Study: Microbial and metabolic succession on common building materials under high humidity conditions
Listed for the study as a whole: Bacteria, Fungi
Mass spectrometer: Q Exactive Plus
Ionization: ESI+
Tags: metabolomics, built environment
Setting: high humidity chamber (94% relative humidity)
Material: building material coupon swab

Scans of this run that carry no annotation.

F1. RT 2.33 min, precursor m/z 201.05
56.9661 | 33 / 69.0350 | 17 / 73.0299 | 17 / 89.9783 | 9 / 97.0301 | 17 / 98.9769 | 100 / 108.0461 | 34 / 110.9771 | 16

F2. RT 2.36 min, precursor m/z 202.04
56.9664 | 29 / 84.9611 | 25 / 85.0305 | 27 / 98.9771 | 37 / 108.0462 | 100

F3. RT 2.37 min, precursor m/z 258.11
56.9662 | 25 / 57.0349 | 7 / 60.0823 | 6 / 69.0351 | 8 / 76.0409 | 23 / 84.9614 | 72 / 85.0299 | 20 / 86.0980 | 11 / 97.0302 | 9 / 98.9771 | 30 / 104.1088 | 100 / 110.9773 | 9 / 113.8780 | 8 / 125.0016 | 10 / 173.0502 | 6 / 184.0765 | 10 / 217.0780 | 5 / 258.1129 | 16

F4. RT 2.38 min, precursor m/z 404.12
56.9663 | 6 / 69.0351 | 12 / 85.0301 | 6 / 97.0302 | 12 / 98.9769 | 25 / 110.9774 | 14 / 149.0468 | 100 / 150.0470 | 29 / 151.0261 | 54 / 151.0440 | 16 / 152.0267 | 17 / 153.0239 | 9 / 158.9993 | 5 / 167.0581 | 12 / 169.0373 | 10 / 360.2397 | 30 / 361.2446 | 32 / 362.2419 | 5

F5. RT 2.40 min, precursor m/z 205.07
56.9659 | 11 / 57.0713 | 6 / 84.9610 | 12 / 85.0299 | 4 / 89.9774 | 4 / 92.0508 | 5 / 98.9766 | 15 / 110.9767 | 4 / 121.0295 | 3 / 121.9863 | 3 / 131.0623 | 18 / 149.0253 | 39 / 158.0725 | 3 / 177.0301 | 100 / 178.0331 | 14 / 205.0717 | 18

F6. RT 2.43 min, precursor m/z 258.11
56.9664 | 35 / 57.0350 | 15 / 60.0824 | 6 / 69.0351 | 18 / 73.0300 | 7 / 75.0277 | 8 / 76.0410 | 19 / 84.9614 | 79 / 85.0301 | 21 / 86.0983 | 18 / 95.0875 | 7 / 97.0301 | 26 / 98.9772 | 31 / 104.1088 | 100 / 110.9773 | 12 / 125.0016 | 23 / 158.9989 | 6 / 184.0754 | 6

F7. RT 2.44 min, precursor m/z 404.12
56.9663 | 9 / 69.0348 | 8 / 70.0665 | 8 / 85.0301 | 10 / 97.0301 | 39 / 98.9770 | 32 / 110.9772 | 11 / 113.8789 | 8 / 149.0466 | 100 / 150.0470 | 35 / 151.0261 | 45 / 151.0441 | 24 / 167.0581 | 9 / 169.0369 | 6 / 282.9768 | 7 / 360.2417 | 34 / 361.2432 | 48 / 362.2446 | 19

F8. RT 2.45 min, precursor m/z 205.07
65.0399 | 3 / 92.0508 | 3 / 98.9765 | 3 / 131.0621 | 17 / 146.0614 | 8 / 149.0249 | 11 / 176.0364 | 3 / 177.0299 | 100 / 178.0342 | 13 / 188.0725 | 3

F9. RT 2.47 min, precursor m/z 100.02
55.0193 | 11 / 55.0558 | 100 / 56.9663 | 68 / 58.0667 | 9 / 59.0506 | 14 / 69.0351 | 100 / 71.0508 | 18 / 79.0557 | 13 / 80.9571 | 12 / 81.0715 | 58 / 83.0508 | 55 / 83.0874 | 75

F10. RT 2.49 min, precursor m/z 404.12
56.9662 | 22 / 85.0303 | 8 / 89.0613 | 9 / 97.0300 | 39 / 98.9771 | 33 / 110.9770 | 9 / 123.0464 | 10 / 139.0407 | 35 / 149.0468 | 100 / 150.0469 | 43 / 151.0262 | 52 / 151.0439 | 19 / 152.0259 | 10 / 167.0589 | 8 / 167.0724 | 10 / 360.2413 | 44 / 361.2423 | 64 / 362.2412 | 21

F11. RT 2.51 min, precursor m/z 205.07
56.9663 | 18 / 57.0714 | 9 / 60.0458 | 3 / 64.8999 | 3 / 81.0348 | 5 / 84.9616 | 8 / 92.0515 | 4 / 98.9771 | 8 / 131.0626 | 20 / 149.0252 | 62 / 162.9585 | 4 / 177.0298 | 100 / 178.0337 | 16 / 188.0727 | 5

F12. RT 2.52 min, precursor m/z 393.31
56.9662 | 70 / 75.0276 | 23 / 84.9611 | 52 / 85.0300 | 23 / 89.0613 | 41 / 98.9771 | 100 / 107.0507 | 22 / 110.9770 | 26 / 139.0406 | 41 / 149.0253 | 66 / 150.0285 | 42 / 151.0409 | 49 / 167.0723 | 59 / 181.0515 | 19 / 186.0685 | 24 / 197.0828 | 36 / 213.1148 | 21 / 249.1156 | 19

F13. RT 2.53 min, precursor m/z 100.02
50.0304 | 12 / 55.0557 | 88 / 56.9662 | 60 / 58.0302 | 17 / 69.0351 | 100 / 71.0508 | 27 / 72.8811 | 15 / 81.0715 | 30 / 83.0510 | 15 / 83.0872 | 37

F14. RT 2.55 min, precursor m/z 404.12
56.9662 | 30 / 84.9614 | 10 / 89.0609 | 16 / 97.0301 | 23 / 98.9773 | 42 / 110.9771 | 10 / 123.0455 | 8 / 139.0410 | 35 / 149.0468 | 100 / 150.0468 | 33 / 151.0258 | 49 / 151.0434 | 15 / 152.0274 | 21 / 167.0577 | 9 / 167.0726 | 18 / 360.2421 | 30 / 361.2451 | 46 / 362.2402 | 11

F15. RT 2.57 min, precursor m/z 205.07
56.9662 | 30 / 57.0713 | 23 / 65.0403 | 7 / 81.0350 | 5 / 84.9613 | 28 / 85.0299 | 9 / 86.9446 | 6 / 95.0386 | 8 / 98.9771 | 9 / 113.8755 | 6 / 113.9651 | 6 / 121.0302 | 19 / 130.9344 | 21 / 131.0625 | 8 / 144.0705 | 6 / 149.0251 | 100 / 177.0301 | 84 / 178.0336 | 9

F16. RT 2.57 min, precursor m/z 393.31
56.9663 | 52 / 73.0299 | 10 / 75.0275 | 38 / 84.9613 | 100 / 85.0301 | 22 / 89.0611 | 13 / 98.9772 | 46 / 110.9769 | 13 / 125.0614 | 11 / 148.9954 | 9 / 149.0251 | 29 / 150.0294 | 13 / 151.0411 | 38 / 167.0727 | 24 / 197.0825 | 13 / 222.9945 | 37 / 233.1570 | 10 / 249.1146 | 10

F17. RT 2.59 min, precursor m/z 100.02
53.0401 | 19 / 54.9465 | 12 / 55.0557 | 44 / 56.0510 | 17 / 56.9662 | 31 / 69.0350 | 100 / 71.0507 | 41 / 79.0557 | 15 / 80.9657 | 18 / 81.0715 | 25 / 83.0507 | 30 / 83.0874 | 67

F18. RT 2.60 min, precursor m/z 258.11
56.9663 | 40 / 57.0713 | 11 / 59.0507 | 5 / 69.0350 | 12 / 75.0278 | 12 / 76.0409 | 17 / 81.0714 | 5 / 84.0462 | 6 / 84.9614 | 100 / 85.0301 | 12 / 86.0981 | 6 / 97.0302 | 14 / 98.9771 | 24 / 104.1087 | 47 / 110.9771 | 12 / 125.0015 | 6 / 230.2139 | 24 / 258.1127 | 6

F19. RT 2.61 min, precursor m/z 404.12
56.9662 | 16 / 84.9613 | 11 / 85.0300 | 19 / 97.0302 | 6 / 98.9770 | 11 / 123.1188 | 18 / 139.0410 | 13 / 149.0468 | 100 / 150.0464 | 30 / 151.0261 | 49 / 151.0437 | 17 / 153.0225 | 11 / 167.0571 | 11 / 167.0727 | 12 / 169.0365 | 5 / 360.2408 | 34 / 361.2425 | 49 / 362.2427 | 17

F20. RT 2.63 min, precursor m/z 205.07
56.9662 | 15 / 57.0713 | 19 / 65.0402 | 4 / 72.9387 | 4 / 81.0352 | 4 / 84.9614 | 28 / 85.0302 | 6 / 95.0384 | 4 / 98.9771 | 7 / 100.9928 | 4 / 110.9775 | 4 / 111.0154 | 5 / 121.0298 | 16 / 130.9341 | 8 / 149.0251 | 100 / 150.0288 | 6 / 177.0300 | 38 / 205.0712 | 7

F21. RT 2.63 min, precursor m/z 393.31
56.9664 | 52 / 69.0712 | 8 / 72.0825 | 11 / 72.8818 | 10 / 73.0302 | 8 / 75.0276 | 14 / 79.0557 | 7 / 84.9613 | 100 / 98.9771 | 33 / 102.0390 | 7 / 149.0250 | 50 / 149.0469 | 8 / 150.0290 | 26 / 151.0407 | 12 / 164.8668 | 7 / 167.0726 | 12 / 197.0812 | 8 / 222.9938 | 47

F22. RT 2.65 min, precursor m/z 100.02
55.0557 | 100 / 56.9664 | 17 / 59.0508 | 14 / 62.0311 | 13 / 67.0143 | 11 / 69.0350 | 79 / 71.0507 | 31 / 72.0826 | 13 / 77.8921 | 11 / 81.0713 | 17 / 83.0508 | 21 / 83.0872 | 85 / 89.9742 | 15

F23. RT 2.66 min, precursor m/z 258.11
56.9664 | 33 / 57.0713 | 7 / 59.0506 | 5 / 75.0278 | 6 / 76.0410 | 11 / 84.0461 | 5 / 84.9613 | 100 / 86.0981 | 5 / 91.0563 | 5 / 97.0300 | 5 / 98.9771 | 21 / 102.9718 | 5 / 104.1086 | 38 / 110.9773 | 6 / 125.0019 | 5 / 194.8972 | 5 / 217.0783 | 5 / 230.2141 | 7

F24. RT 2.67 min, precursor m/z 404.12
56.9663 | 11 / 84.9614 | 11 / 85.0301 | 16 / 97.0300 | 12 / 123.1189 | 17 / 149.0468 | 100 / 150.0461 | 29 / 151.0261 | 54 / 151.0444 | 15 / 152.0263 | 12 / 153.0231 | 6 / 167.0582 | 14 / 167.0732 | 10 / 169.0374 | 5 / 207.1409 | 6 / 360.2411 | 35 / 361.2430 | 44 / 362.2417 | 19

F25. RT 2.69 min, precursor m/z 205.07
56.9663 | 25 / 57.0715 | 23 / 72.8808 | 4 / 84.9613 | 27 / 85.0300 | 6 / 86.9444 | 4 / 95.0382 | 5 / 98.9766 | 4 / 111.0153 | 4 / 121.0303 | 4 / 126.9396 | 4 / 130.9343 | 13 / 131.0630 | 4 / 141.0242 | 4 / 149.0251 | 100 / 150.0287 | 6 / 173.0608 | 4 / 177.0301 | 32

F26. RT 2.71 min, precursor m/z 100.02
55.0557 | 100 / 56.9663 | 28 / 58.0667 | 23 / 59.0507 | 18 / 67.9347 | 12 / 69.0352 | 38 / 72.8799 | 19 / 81.0715 | 37 / 83.0509 | 37 / 83.0871 | 89 / 89.9749 | 27

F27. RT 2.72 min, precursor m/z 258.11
56.9664 | 26 / 57.0715 | 9 / 62.0252 | 5 / 75.0277 | 10 / 76.0408 | 13 / 84.0463 | 4 / 84.9614 | 100 / 85.0299 | 4 / 86.0978 | 5 / 95.0874 | 5 / 97.0302 | 4 / 98.9773 | 11 / 104.1087 | 30 / 124.9926 | 4 / 125.0014 | 4 / 211.0341 | 5 / 230.2149 | 11 / 258.1135 | 4

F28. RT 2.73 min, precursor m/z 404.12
56.9662 | 13 / 84.9613 | 11 / 85.0302 | 12 / 97.0301 | 12 / 123.1186 | 13 / 149.0468 | 100 / 150.0466 | 34 / 151.0260 | 56 / 151.0433 | 10 / 152.0262 | 5 / 153.0226 | 5 / 167.0577 | 14 / 167.0718 | 8 / 169.0370 | 13 / 207.1411 | 5 / 360.2420 | 22 / 361.2437 | 25 / 362.2419 | 4

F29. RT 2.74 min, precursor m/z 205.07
56.9662 | 20 / 57.0713 | 23 / 67.0430 | 4 / 72.8833 | 4 / 84.9612 | 19 / 85.0300 | 8 / 86.0222 | 4 / 89.9781 | 5 / 93.0354 | 4 / 98.9774 | 4 / 111.0154 | 5 / 113.8776 | 4 / 121.0302 | 9 / 149.0250 | 100 / 150.0290 | 5 / 177.0308 | 22

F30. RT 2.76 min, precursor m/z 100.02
55.0558 | 100 / 55.0581 | 16 / 56.9660 | 15 / 58.0301 | 11 / 58.0666 | 16 / 69.0349 | 63 / 71.0506 | 26 / 79.0559 | 12 / 81.0716 | 30 / 83.0510 | 29 / 83.0871 | 78 / 89.9756 | 13 / 90.8851 | 12

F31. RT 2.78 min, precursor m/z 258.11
56.9663 | 26 / 57.0714 | 9 / 59.0506 | 5 / 67.0558 | 4 / 75.0278 | 8 / 76.0409 | 14 / 81.0715 | 3 / 84.0460 | 8 / 84.9614 | 100 / 85.0300 | 4 / 89.9753 | 3 / 98.9773 | 5 / 104.1086 | 29 / 125.0017 | 9 / 182.0184 | 4 / 194.8961 | 4 / 217.0773 | 4 / 230.2149 | 5

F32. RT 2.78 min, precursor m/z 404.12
56.9662 | 4 / 72.8815 | 5 / 84.9613 | 8 / 85.0300 | 9 / 89.9748 | 4 / 97.0302 | 17 / 123.1188 | 10 / 149.0466 | 100 / 150.0476 | 32 / 151.0261 | 44 / 151.0437 | 15 / 152.0270 | 19 / 167.0574 | 8 / 169.0364 | 5 / 254.7550 | 4 / 360.2418 | 46 / 361.2411 | 45 / 362.2409 | 19

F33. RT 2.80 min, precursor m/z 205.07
56.9663 | 11 / 57.0712 | 19 / 71.0074 | 5 / 84.9615 | 12 / 141.8337 | 6 / 149.0252 | 100 / 160.9679 | 6 / 177.0300 | 13

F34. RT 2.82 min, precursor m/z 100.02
53.0399 | 7 / 55.0193 | 8 / 55.0558 | 100 / 56.9661 | 15 / 58.0666 | 33 / 59.0505 | 13 / 69.0352 | 82 / 71.0507 | 38 / 79.0556 | 13 / 81.0716 | 52 / 83.0509 | 58 / 83.0873 | 90

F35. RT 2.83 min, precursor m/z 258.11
56.9664 | 18 / 57.0714 | 5 / 59.0508 | 4 / 75.0277 | 5 / 76.0409 | 9 / 84.0464 | 5 / 84.9614 | 100 / 95.0871 | 4 / 98.9772 | 4 / 104.1089 | 26 / 122.9803 | 3 / 125.0022 | 3 / 179.0040 | 4 / 194.8979 | 5 / 196.8943 | 5 / 217.0782 | 5 / 230.2149 | 9 / 258.1130 | 4

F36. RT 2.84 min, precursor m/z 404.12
56.9663 | 5 / 84.9616 | 8 / 85.0301 | 5 / 89.9766 | 5 / 97.0304 | 22 / 123.1185 | 4 / 149.0469 | 100 / 150.0469 | 27 / 151.0264 | 53 / 151.0439 | 13 / 152.0265 | 15 / 153.0226 | 5 / 167.0584 | 9 / 167.0727 | 7 / 169.0379 | 6 / 360.2430 | 36 / 361.2438 | 29 / 362.2397 | 8

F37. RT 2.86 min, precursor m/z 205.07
56.9663 | 10 / 57.0714 | 24 / 84.9613 | 9 / 121.0301 | 10 / 131.9767 | 5 / 149.0253 | 100 / 177.0309 | 19 / 193.9666 | 5

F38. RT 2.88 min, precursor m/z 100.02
53.0401 | 13 / 55.0559 | 100 / 56.9663 | 15 / 58.0667 | 11 / 59.0507 | 11 / 69.0350 | 68 / 71.0508 | 13 / 81.0714 | 28 / 83.0511 | 21 / 83.0873 | 61 / 90.0081 | 11 / 92.8750 | 10

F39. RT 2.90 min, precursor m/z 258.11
56.9664 | 19 / 57.0713 | 6 / 75.0277 | 10 / 76.0409 | 14 / 83.0872 | 3 / 84.9614 | 100 / 86.0982 | 3 / 95.0873 | 3 / 98.9773 | 4 / 104.1088 | 28 / 125.0020 | 5 / 189.0822 | 4 / 194.8973 | 4 / 196.8936 | 5 / 211.0332 | 3 / 214.9046 | 3 / 217.0771 | 4 / 230.2163 | 3

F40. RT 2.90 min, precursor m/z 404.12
56.9664 | 3 / 84.9614 | 6 / 85.0301 | 4 / 97.0301 | 27 / 113.8757 | 4 / 123.1192 | 3 / 149.0468 | 100 / 150.0471 | 35 / 151.0261 | 40 / 151.0443 | 17 / 152.0264 | 7 / 153.0230 | 7 / 167.0581 | 14 / 169.0366 | 4 / 192.9734 | 4 / 360.2433 | 18 / 361.2420 | 31 / 362.2424 | 12

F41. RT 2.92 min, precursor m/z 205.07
56.9663 | 8 / 57.0714 | 22 / 65.0402 | 4 / 65.9755 | 3 / 75.0575 | 4 / 84.9614 | 9 / 85.0299 | 7 / 99.1375 | 4 / 102.9298 | 4 / 113.8762 | 7 / 113.9661 | 6 / 121.0305 | 6 / 141.0240 | 5 / 149.0254 | 100 / 177.0312 | 19 / 178.0337 | 6

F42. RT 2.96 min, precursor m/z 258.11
56.9664 | 17 / 57.0714 | 10 / 59.0506 | 6 / 75.0277 | 14 / 76.0410 | 18 / 81.0713 | 3 / 84.9614 | 100 / 86.0979 | 4 / 95.0871 | 5 / 98.9770 | 3 / 104.1088 | 29 / 113.8800 | 4 / 122.9801 | 5 / 125.0019 | 4 / 211.0336 | 4 / 217.0772 | 4 / 230.2144 | 3 / 238.8851 | 3

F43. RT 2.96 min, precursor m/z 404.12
72.8807 | 5 / 75.0278 | 6 / 84.9616 | 7 / 97.0302 | 23 / 113.8721 | 6 / 149.0468 | 100 / 150.0469 | 31 / 151.0258 | 52 / 151.0437 | 20 / 152.0262 | 6 / 153.0231 | 5 / 167.0582 | 8 / 167.0727 | 5 / 169.0378 | 8 / 360.2422 | 26 / 361.2431 | 40 / 362.2415 | 20 / 372.1008 | 5

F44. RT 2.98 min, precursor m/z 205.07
56.9664 | 15 / 57.0715 | 30 / 72.9388 | 3 / 74.9067 | 3 / 84.9616 | 7 / 85.0301 | 4 / 89.9762 | 5 / 91.0900 | 3 / 101.9522 | 3 / 113.8752 | 5 / 121.0307 | 7 / 143.0052 | 4 / 149.0251 | 100 / 177.0307 | 16

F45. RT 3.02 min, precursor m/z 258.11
56.9662 | 15 / 57.0713 | 11 / 69.0714 | 4 / 72.9386 | 4 / 75.0277 | 18 / 76.0411 | 20 / 81.0714 | 5 / 84.9615 | 100 / 86.0981 | 5 / 95.0873 | 4 / 104.1087 | 32 / 109.1034 | 4 / 125.0019 | 5 / 189.0833 | 4 / 196.8946 | 4 / 211.0323 | 4 / 217.0778 | 4 / 258.1138 | 5

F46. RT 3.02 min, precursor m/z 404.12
59.9792 | 3 / 60.9138 | 4 / 84.9612 | 6 / 85.0301 | 7 / 97.0302 | 33 / 112.9931 | 4 / 113.8778 | 5 / 149.0467 | 100 / 150.0471 | 33 / 151.0262 | 41 / 151.0434 | 17 / 152.0263 | 9 / 167.0580 | 10 / 360.2407 | 54 / 361.2441 | 48 / 362.2407 | 11

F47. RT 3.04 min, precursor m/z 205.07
56.9663 | 11 / 57.0713 | 20 / 60.0458 | 5 / 64.9679 | 3 / 65.0401 | 3 / 71.0318 | 3 / 79.0187 | 3 / 81.0353 | 3 / 84.9613 | 5 / 85.0299 | 5 / 98.9770 | 3 / 111.0155 | 4 / 121.0303 | 13 / 140.9548 | 3 / 149.0251 | 100 / 172.9879 | 3 / 177.0303 | 8

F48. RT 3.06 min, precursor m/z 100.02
55.0558 | 100 / 56.9663 | 19 / 58.0667 | 13 / 59.0505 | 11 / 69.0350 | 78 / 71.0508 | 26 / 72.8791 | 13 / 79.0556 | 16 / 81.0714 | 69 / 83.0508 | 53 / 83.0872 | 76

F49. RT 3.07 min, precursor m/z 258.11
56.9662 | 17 / 59.0507 | 4 / 67.0558 | 7 / 72.8811 | 4 / 75.0277 | 8 / 76.0409 | 8 / 79.0556 | 3 / 84.9614 | 100 / 89.9749 | 5 / 95.0873 | 3 / 102.9723 | 4 / 104.1086 | 37 / 113.8786 | 3 / 125.0018 | 7 / 171.8774 | 4 / 206.1263 | 4 / 217.0772 | 12 / 229.0434 | 5

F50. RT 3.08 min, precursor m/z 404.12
84.9614 | 7 / 89.9737 | 3 / 97.0302 | 29 / 113.8752 | 4 / 149.0468 | 100 / 150.0471 | 27 / 151.0259 | 44 / 151.0442 | 21 / 152.0250 | 4 / 153.0224 | 4 / 167.0578 | 14 / 168.0581 | 4 / 169.0368 | 8 / 317.8975 | 4 / 360.2401 | 32 / 361.2442 | 34 / 362.2449 | 15 / 388.2101 | 4

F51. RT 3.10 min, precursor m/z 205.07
56.9662 | 9 / 57.0716 | 29 / 65.0402 | 4 / 81.0353 | 4 / 84.9615 | 8 / 85.0303 | 4 / 112.0228 | 4 / 112.0970 | 4 / 113.8798 | 4 / 121.0305 | 26 / 136.9328 | 5 / 149.0252 | 100 / 177.0309 | 17

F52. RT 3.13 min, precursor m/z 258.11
56.9663 | 18 / 57.0714 | 8 / 59.0506 | 4 / 60.0824 | 5 / 67.0558 | 4 / 72.8833 | 4 / 75.0278 | 8 / 76.0410 | 16 / 81.0717 | 4 / 84.9614 | 100 / 86.0984 | 5 / 89.9781 | 3 / 98.9771 | 4 / 104.0801 | 4 / 104.1088 | 37 / 122.9799 | 4 / 125.0028 | 4 / 159.7970 | 4

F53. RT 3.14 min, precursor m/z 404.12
72.8813 | 3 / 84.9615 | 7 / 89.9784 | 3 / 97.0301 | 25 / 149.0468 | 100 / 150.0465 | 32 / 151.0260 | 41 / 151.0437 | 14 / 152.0266 | 7 / 153.0234 | 4 / 167.0577 | 15 / 168.0569 | 4 / 169.0376 | 13 / 214.9185 | 3 / 360.2405 | 23 / 361.2430 | 25 / 362.2391 | 4 / 385.8069 | 4

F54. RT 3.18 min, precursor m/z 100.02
55.0559 | 100 / 56.9664 | 16 / 59.0510 | 10 / 59.9777 | 9 / 69.0352 | 58 / 71.0505 | 12 / 72.8797 | 9 / 81.0716 | 76 / 83.0508 | 48 / 83.0872 | 81

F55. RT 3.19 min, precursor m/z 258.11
55.0555 | 5 / 56.9662 | 19 / 57.0713 | 8 / 69.0714 | 4 / 75.0277 | 9 / 76.0408 | 25 / 81.0713 | 5 / 84.9613 | 100 / 86.0978 | 6 / 95.0871 | 14 / 104.1085 | 41 / 113.8759 | 4 / 113.9658 | 5 / 125.0016 | 9 / 137.1300 | 4 / 217.0775 | 6 / 226.1806 | 5 / 258.1118 | 6

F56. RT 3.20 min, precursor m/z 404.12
71.9810 | 5 / 84.9616 | 8 / 97.0301 | 42 / 113.8767 | 5 / 134.0420 | 5 / 149.0468 | 100 / 150.0467 | 36 / 151.0265 | 39 / 151.0443 | 18 / 152.0262 | 6 / 169.0379 | 7 / 188.8732 | 5 / 334.3646 | 6 / 360.2418 | 30 / 361.2432 | 32 / 362.2428 | 20

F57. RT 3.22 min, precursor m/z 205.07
54.0235 | 4 / 56.9664 | 9 / 57.0714 | 25 / 72.8800 | 6 / 84.9615 | 9 / 89.9765 | 9 / 113.8783 | 6 / 116.1145 | 5 / 121.0303 | 11 / 149.0253 | 100 / 177.0308 | 8

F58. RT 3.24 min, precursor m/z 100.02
55.0559 | 100 / 56.9662 | 12 / 58.0668 | 18 / 69.0349 | 55 / 71.0509 | 14 / 79.0560 | 17 / 81.0714 | 59 / 83.0506 | 56 / 83.0870 | 70 / 98.0513 | 11

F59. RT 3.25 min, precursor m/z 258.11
56.9663 | 32 / 57.0714 | 11 / 59.0508 | 6 / 60.0821 | 5 / 67.0558 | 5 / 72.8828 | 5 / 75.0277 | 9 / 76.0411 | 9 / 84.9615 | 100 / 86.0983 | 9 / 96.0461 | 6 / 104.1088 | 59 / 125.0012 | 7 / 134.0479 | 5 / 194.8967 | 6 / 197.0166 | 6 / 217.0782 | 8 / 258.1133 | 8

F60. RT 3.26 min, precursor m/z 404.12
56.9664 | 9 / 73.0483 | 5 / 84.9613 | 7 / 97.0303 | 41 / 149.0467 | 100 / 150.0478 | 24 / 151.0259 | 52 / 151.0440 | 8 / 152.0279 | 6 / 167.0583 | 10 / 360.2414 | 29 / 361.2440 | 33 / 362.2428 | 12
